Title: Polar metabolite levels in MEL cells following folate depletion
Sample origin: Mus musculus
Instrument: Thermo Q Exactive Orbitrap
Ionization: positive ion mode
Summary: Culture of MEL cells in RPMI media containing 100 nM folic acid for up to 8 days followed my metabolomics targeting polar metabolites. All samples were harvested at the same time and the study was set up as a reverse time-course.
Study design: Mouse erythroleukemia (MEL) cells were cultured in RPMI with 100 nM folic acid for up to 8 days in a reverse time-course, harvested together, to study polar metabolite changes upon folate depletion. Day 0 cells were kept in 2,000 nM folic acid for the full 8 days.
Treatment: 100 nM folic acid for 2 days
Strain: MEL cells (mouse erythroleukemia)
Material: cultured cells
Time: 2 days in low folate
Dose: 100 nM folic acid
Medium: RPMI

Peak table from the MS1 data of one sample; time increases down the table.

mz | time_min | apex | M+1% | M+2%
285.242 | 1.57 | 1.0e5 | - | -
523.473 | 1.57 | 8.9e4 | - | -
446.370 | 1.57 | 8.7e4 | - | -
627.533 | 1.59 | 8.9e5 | - | -
625.518 | 1.59 | 8.8e5 | 56 | -
786.524 | 1.59 | 8.5e5 | - | -
748.522 | 1.59 | 7.7e5 | - | -
734.496 | 1.59 | 7.3e5 | - | -
788.543 | 1.59 | 7.0e5 | - | -
749.527 | 1.59 | 7.0e5 | - | -
82.955 | 1.59 | 6.4e5 | - | -
878.569 | 1.59 | 5.0e5 | - | -
603.533 | 1.59 | 5.0e5 | - | -
79.840 | 1.59 | 4.8e5 | - | -
863.561 | 1.59 | 4.1e5 | - | -
876.558 | 1.59 | 4.0e5 | - | -
900.557 | 1.59 | 3.6e5 | - | -
92.732 | 1.59 | 3.5e5 | - | -
680.479 | 1.59 | 3.0e5 | - | -
538.519 | 1.59 | 2.7e5 | 20 | -
465.376 | 1.59 | 1.7e5 | - | -
445.367 | 1.59 | 1.6e5 | - | -
520.509 | 1.59 | 1.4e5 | 11 | -
436.309 | 1.59 | 1.2e5 | - | -
295.226 | 1.59 | 1.1e5 | - | -
880.585 | 1.62 | 8.9e5 | - | -
852.553 | 1.62 | 8.6e5 | - | -
881.587 | 1.62 | 8.4e5 | - | -
81.170 | 1.62 | 8.4e5 | - | -
78.279 | 1.62 | 8.3e5 | - | -
86.951 | 1.62 | 7.8e5 | - | -
82.731 | 1.62 | 7.6e5 | - | -
862.628 | 1.62 | 7.3e5 | - | -
89.618 | 1.62 | 6.9e5 | - | -
610.183 | 1.62 | 6.8e5 | - | -
92.508 | 1.62 | 6.6e5 | - | -
828.552 | 1.62 | 6.0e5 | - | -
84.060 | 1.62 | 5.5e5 | - | -
824.577 | 1.62 | 5.3e5 | - | -
736.490 | 1.62 | 5.1e5 | - | -
818.567 | 1.62 | 4.9e5 | - | -
930.601 | 1.62 | 4.3e5 | - | -
714.505 | 1.62 | 4.3e5 | - | -
89.953 | 1.62 | 4.2e5 | - | -
822.562 | 1.62 | 3.5e5 | - | -
549.487 | 1.62 | 2.8e5 | - | -
526.430 | 1.62 | 2.5e5 | - | -
536.503 | 1.62 | 2.5e5 | - | -
526.361 | 1.62 | 2.5e5 | - | -
537.507 | 1.62 | 2.2e5 | - | -
664.459 | 1.62 | 2.0e5 | - | -
75.388 | 1.62 | 1.9e5 | - | -
752.556 | 1.64 | 8.0e5 | - | -
722.508 | 1.64 | 7.6e5 | 69 | -
800.576 | 1.64 | 7.2e5 | 69 | -
804.610 | 1.64 | 7.0e5 | - | -
279.158 | 1.64 | 6.9e5 | 7 | -
429.372 | 1.64 | 6.8e5 | 26 | -
726.505 | 1.64 | 6.7e5 | - | -
87.286 | 1.64 | 6.2e5 | - | -
91.743 | 1.64 | 6.1e5 | - | -
664.526 | 1.64 | 5.2e5 | - | -
464.372 | 1.64 | 5.1e5 | - | -
85.846 | 1.64 | 4.8e5 | - | -
79.952 | 1.64 | 4.5e5 | - | -
92.620 | 1.64 | 4.4e5 | - | -
82.951 | 1.64 | 4.4e5 | - | -
83.066 | 1.64 | 4.3e5 | - | -
84.731 | 1.64 | 4.3e5 | - | -
87.509 | 1.64 | 4.2e5 | - | -
86.727 | 1.64 | 4.1e5 | - | -
87.621 | 1.64 | 3.2e5 | - | -
85.398 | 1.64 | 2.8e5 | - | -
86.726 | 1.64 | 2.7e5 | - | -
814.528 | 1.64 | 2.6e5 | - | -
82.842 | 1.64 | 2.2e5 | - | -
314.146 | 1.64 | 1.4e5 | - | -
78.503 | 1.66 | 6.1e5 | - | -
184.073 | 1.66 | 6.1e5 | - | -
740.556 | 1.66 | 6.1e5 | - | -
84.395 | 1.66 | 5.8e5 | - | -
700.489 | 1.66 | 4.6e5 | - | -
90.066 | 1.66 | 4.6e5 | - | -
702.538 | 1.66 | 4.6e5 | - | -
861.617 | 1.66 | 4.6e5 | - | -
419.372 | 1.66 | 4.5e5 | - | -
87.174 | 1.66 | 4.0e5 | - | -
413.265 | 1.66 | 3.9e5 | 7 | -
369.351 | 1.66 | 3.1e5 | - | -
737.494 | 1.66 | 2.8e5 | - | -
90.177 | 1.66 | 2.4e5 | - | -
79.837 | 1.66 | 2.4e5 | - | -
78.390 | 1.66 | 2.3e5 | - | -
452.393 | 1.66 | 2.1e5 | - | -
449.827 | 1.66 | 1.8e5 | - | -
82.731 | 1.69 | 8.7e5 | - | -
822.633 | 1.69 | 7.9e5 | 53 | -
83.066 | 1.69 | 5.8e5 | - | -
756.587 | 1.69 | 5.6e5 | 50 | -
81.504 | 1.69 | 5.6e5 | - | -
799.602 | 1.69 | 5.0e5 | - | -
78.391 | 1.69 | 4.5e5 | - | -
75.389 | 1.69 | 4.4e5 | - | -
82.843 | 1.69 | 4.3e5 | - | -
826.593 | 1.69 | 4.1e5 | - | -
753.559 | 1.69 | 3.9e5 | - | -
85.841 | 1.69 | 3.9e5 | - | -
689.557 | 1.69 | 3.1e5 | - | -
450.414 | 1.69 | 2.4e5 | - | -
371.101 | 1.69 | 2.3e5 | 10 | -
412.308 | 1.69 | 2.1e5 | - | -
456.333 | 1.69 | 2.0e5 | - | -
502.373 | 1.69 | 2.0e5 | - | -
370.294 | 1.69 | 2.0e5 | - | -
297.057 | 1.69 | 1.9e5 | - | -
449.326 | 1.69 | 1.9e5 | - | -
389.111 | 1.69 | 1.9e5 | - | -
448.334 | 1.69 | 1.5e5 | - | -
427.313 | 1.69 | 1.0e5 | 42 | -
87.398 | 1.71 | 8.4e5 | - | -
572.436 | 1.71 | 8.2e5 | - | -
528.410 | 1.71 | 7.6e5 | 32 | -
650.474 | 1.71 | 6.8e5 | - | -
616.461 | 1.71 | 6.4e5 | - | -
392.344 | 1.71 | 6.1e5 | - | -
675.541 | 1.71 | 6.1e5 | - | -
498.399 | 1.71 | 5.7e5 | - | -
660.488 | 1.71 | 5.4e5 | - | -
542.426 | 1.71 | 5.1e5 | 32 | -
662.438 | 1.71 | 4.9e5 | - | -
630.478 | 1.71 | 4.6e5 | - | -
727.544 | 1.71 | 4.4e5 | - | -
406.352 | 1.71 | 4.4e5 | 37 | -
674.506 | 1.71 | 4.3e5 | - | -
688.489 | 1.71 | 4.0e5 | - | -
602.446 | 1.71 | 4.0e5 | - | -
85.622 | 1.71 | 3.6e5 | - | -
665.529 | 1.71 | 3.5e5 | - | -
91.744 | 1.71 | 3.4e5 | - | -
85.957 | 1.71 | 3.4e5 | - | -
88.288 | 1.71 | 2.6e5 | - | -
78.615 | 1.71 | 2.5e5 | - | -
546.399 | 1.71 | 2.2e5 | - | -
410.374 | 1.71 | 1.8e5 | - | -
439.351 | 1.71 | 1.8e5 | - | -
458.346 | 1.71 | 1.8e5 | - | -
478.349 | 1.71 | 1.7e5 | - | -
448.363 | 1.71 | 1.5e5 | - | -
364.341 | 1.71 | 1.5e5 | - | -
432.368 | 1.72 | 7.3e4 | 27 | -
680.511 | 1.74 | 7.8e5 | - | -
636.458 | 1.74 | 7.5e5 | - | -
743.540 | 1.74 | 6.8e5 | - | -
558.420 | 1.74 | 5.6e5 | - | -
586.451 | 1.74 | 5.3e5 | - | -
394.352 | 1.74 | 5.2e5 | - | -
729.589 | 1.74 | 4.9e5 | - | -
662.474 | 1.74 | 4.3e5 | - | -
816.638 | 1.74 | 4.3e5 | - | -
702.562 | 1.74 | 3.9e5 | - | -
413.229 | 1.74 | 3.3e5 | - | -
463.418 | 1.74 | 3.2e5 | - | -
458.287 | 1.74 | 3.2e5 | 12 | -
482.404 | 1.74 | 3.0e5 | - | -
455.376 | 1.74 | 2.6e5 | - | -
489.357 | 1.74 | 2.6e5 | - | -
485.286 | 1.74 | 1.6e5 | - | -
344.190 | 1.74 | 1.6e5 | - | -
496.420 | 1.74 | 1.5e5 | - | -
352.320 | 1.74 | 2.6e5 | - | -
438.378 | 1.74 | 2.6e5 | - | -
512.415 | 1.74 | 1.0e5 | 35 | -
405.300 | 1.74 | 9.2e4 | - | -
499.402 | 1.74 | 8.0e4 | - | -
465.434 | 1.74 | 7.4e4 | - | -
396.331 | 1.76 | 8.8e5 | - | -
812.670 | 1.76 | 7.3e5 | - | -
749.614 | 1.76 | 6.8e5 | - | -
721.554 | 1.76 | 6.2e5 | - | -
426.342 | 1.76 | 5.8e5 | - | -
514.394 | 1.76 | 5.5e5 | 44 | -
470.368 | 1.76 | 5.1e5 | - | -
454.373 | 1.76 | 4.7e5 | - | -
410.347 | 1.76 | 4.3e5 | 40 | -
79.952 | 1.76 | 4.1e5 | - | -
417.357 | 1.76 | 3.5e5 | - | -
472.339 | 1.76 | 3.3e5 | - | -
413.323 | 1.76 | 3.1e5 | - | -
343.331 | 1.76 | 3.0e5 | - | -
331.001 | 1.76 | 2.4e5 | - | -
336.326 | 1.76 | 2.2e5 | - | -
354.336 | 1.76 | 2.2e5 | - | -
355.224 | 1.76 | 2.2e5 | - | -
473.342 | 1.76 | 2.0e5 | - | -
391.073 | 1.76 | 1.9e5 | - | -
335.010 | 1.76 | 1.9e5 | - | -
437.312 | 1.76 | 1.8e5 | - | -
336.310 | 1.76 | 1.8e5 | - | -
444.331 | 1.76 | 1.7e5 | - | -
548.298 | 1.76 | 1.6e5 | - | -
